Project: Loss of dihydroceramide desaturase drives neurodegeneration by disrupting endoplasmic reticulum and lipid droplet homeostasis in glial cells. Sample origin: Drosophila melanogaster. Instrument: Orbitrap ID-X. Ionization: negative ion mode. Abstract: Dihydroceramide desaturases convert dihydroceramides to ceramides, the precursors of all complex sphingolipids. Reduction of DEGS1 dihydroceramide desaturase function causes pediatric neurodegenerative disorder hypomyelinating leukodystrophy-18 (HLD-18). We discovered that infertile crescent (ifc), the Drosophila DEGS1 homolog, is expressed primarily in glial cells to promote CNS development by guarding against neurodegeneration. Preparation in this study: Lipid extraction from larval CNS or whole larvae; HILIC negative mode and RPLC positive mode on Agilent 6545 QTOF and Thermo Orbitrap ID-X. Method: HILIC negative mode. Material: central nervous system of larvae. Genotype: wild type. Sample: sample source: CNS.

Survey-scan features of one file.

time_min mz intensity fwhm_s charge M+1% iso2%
10.27 127.015 2.1e3 15 - - -
10.30 93.000 7.0e3 85 - - -
10.30 164.072 3.7e3 10 - - -
10.30 129.019 3.3e3 17 - - -
10.30 154.026 3.0e3 23 - - -
10.30 157.949 2.9e3 21 - - -
10.30 132.057 2.6e3 27 - - -
10.30 212.913 2.1e3 33 - - -
10.30 150.056 2.1e3 23 - - -
10.30 73.029 1.9e3 40 - - -
10.33 114.936 7.1e3 37 - - -
10.33 127.897 2.1e3 42 - - -
10.36 142.041 3.1e3 46 - - -
10.36 127.015 2.2e3 15 - - -
10.40 95.980 5.5e3 62 - - -
10.40 117.019 4.4e3 29 - - -
10.40 139.051 2.5e3 27 - - -
10.40 94.993 2.0e3 17 - - -
10.43 94.981 7.4e3 25 - - -
10.43 98.967 2.7e3 27 - - -
10.43 115.051 2.2e3 38 - - -
10.46 78.959 7.5e3 15 - - -
10.46 215.937 2.6e3 62 - - -
10.46 122.025 2.2e3 25 - - -
10.46 150.056 2.1e3 73 - - -
10.49 118.942 5.6e3 10 - - -
10.49 158.036 3.1e3 15 - - -
10.49 158.925 2.2e3 8 - - -
10.49 74.991 2.0e3 123 - - -
10.52 99.926 8.4e3 12 - - -
10.52 97.040 5.4e3 15 - - -
10.52 112.040 2.7e3 17 - - -
10.56 130.041 4.7e3 31 - - -
10.56 162.031 2.5e3 33 - - -
10.56 103.015 2.5e3 12 - - -
10.56 127.015 2.2e3 27 - - -
10.59 137.035 3.8e3 10 - - -
10.59 124.040 3.5e3 12 - - -
10.59 74.994 3.3e3 21 - - -
10.59 100.040 3.3e3 21 - - -
